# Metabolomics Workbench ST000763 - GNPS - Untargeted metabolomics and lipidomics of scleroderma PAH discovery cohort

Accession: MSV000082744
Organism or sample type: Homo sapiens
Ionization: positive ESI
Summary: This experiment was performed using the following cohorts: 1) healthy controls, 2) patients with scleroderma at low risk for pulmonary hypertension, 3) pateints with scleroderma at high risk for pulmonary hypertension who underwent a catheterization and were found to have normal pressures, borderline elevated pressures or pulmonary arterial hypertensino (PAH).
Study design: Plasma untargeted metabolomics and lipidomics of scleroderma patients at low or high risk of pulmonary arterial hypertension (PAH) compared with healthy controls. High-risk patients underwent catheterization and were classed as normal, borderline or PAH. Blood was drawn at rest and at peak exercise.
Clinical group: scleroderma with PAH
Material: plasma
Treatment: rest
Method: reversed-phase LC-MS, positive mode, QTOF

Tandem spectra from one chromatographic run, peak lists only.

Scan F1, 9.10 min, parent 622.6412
254.2827  1 / 268.2997  18 / 286.3114  3 / 354.3707  6 / 604.6377  25 / 605.6127  2 / 622.6471  100

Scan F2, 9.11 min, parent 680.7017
59.0635  6 / 367.3355  30 / 369.3523  7 / 439.1994  5 / 495.2674  15 / 551.3279  19 / 607.3912  27 / 662.6769  14 / 663.4525  100 / 678.4417  4 / 680.6940  65

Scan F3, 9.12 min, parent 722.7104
59.0637  7 / 88.1146  1 / 100.1117  1 / 184.0732  2 / 268.2985  1 / 339.2876  1 / 423.3735  2 / 449.3617  2 / 451.3896  1 / 452.2234  2 / 477.3947  1 / 521.4474  3 / 549.4914  2 / 579.5290  4 / 581.5449  4 / 604.6306  1 / 605.6152  1 / 605.6390  3 / 607.5630  15 / 617.6254  1 / 622.6521  5 / 623.5170  1 / 623.6540  31 / 635.6631  3 / 646.6455  2 / 664.6664  1 / 687.6253  4 / 722.7106  100

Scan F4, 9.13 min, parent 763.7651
74.0986  3 / 100.1128  6 / 184.0736  34 / 185.0785  7 / 264.2687  16 / 310.3127  5 / 339.2901  4 / 628.6396  7 / 646.6492  100 / 664.4631  6 / 664.6580  43 / 681.6214  16 / 746.5697  7

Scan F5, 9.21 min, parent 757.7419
55.0575  3 / 83.0871  8 / 100.1130  80 / 337.2403  3 / 697.5854  7 / 755.3210  2 / 757.7396  100

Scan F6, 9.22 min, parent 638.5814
85.1025  3 / 100.1131  4 / 268.2943  8 / 268.3054  29 / 269.3003  41 / 270.3088  12 / 287.3204  31 / 288.3174  8 / 335.1622  3 / 335.1803  3 / 339.2910  15 / 368.3827  7 / 369.3531  12 / 369.3962  14 / 370.4030  11 / 509.1888  26 / 565.2369  3 / 603.5355  7 / 620.6552  91 / 621.3109  100

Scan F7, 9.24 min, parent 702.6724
184.0745  1 / 339.2892  1 / 343.2537  3 / 422.3215  1 / 517.2919  1 / 684.5460  1 / 700.4191  1 / 702.6636  100

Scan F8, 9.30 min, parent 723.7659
59.0636  3 / 88.1136  30 / 268.2999  6 / 368.3867  2 / 608.5654  3 / 618.6530  13 / 636.6630  79 / 660.6641  3 / 688.6302  3 / 723.7665  100

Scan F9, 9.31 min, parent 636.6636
267.1937  11 / 268.1953  6 / 268.2995  18 / 286.3088  3 / 368.3861  7 / 537.5356  5 / 618.6531  25 / 619.6231  1 / 634.5382  2 / 636.6646  100

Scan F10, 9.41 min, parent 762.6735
100.1127  9 / 184.0732  25 / 185.0762  3 / 186.0781  1 / 295.2272  2 / 369.3521  3 / 463.3774  3 / 465.3935  1 / 489.3977  3 / 491.4043  2 / 547.4716  1 / 549.4863  4 / 551.5034  2 / 575.5027  4 / 577.5203  5 / 603.5330  1 / 661.5505  1 / 663.4547  2 / 680.6208  5 / 744.7205  2 / 760.1664  1 / 762.6661  100

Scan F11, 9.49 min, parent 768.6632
100.1162  3 / 149.1337  2 / 151.0749  7 / 184.0736  33 / 189.1539  2 / 191.1081  6 / 205.1233  3 / 259.2423  3 / 338.3433  2 / 465.4414  3 / 579.5215  5 / 579.5389  8 / 601.5005  2 / 627.5311  15 / 627.5604  8 / 709.5031  7 / 732.7023  5 / 750.7238  18 / 751.5374  2 / 751.6290  8 / 751.6543  9 / 768.6670  100

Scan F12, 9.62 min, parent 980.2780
147.0659  1 / 221.0820  3 / 281.0498  5 / 295.1040  2 / 341.0142  3 / 355.0688  5 / 369.1248  1 / 415.0381  2 / 429.0905  11 / 475.0112  1 / 503.1086  10 / 963.2466  1 / 963.7195  4 / 977.1392  1 / 980.2770  100
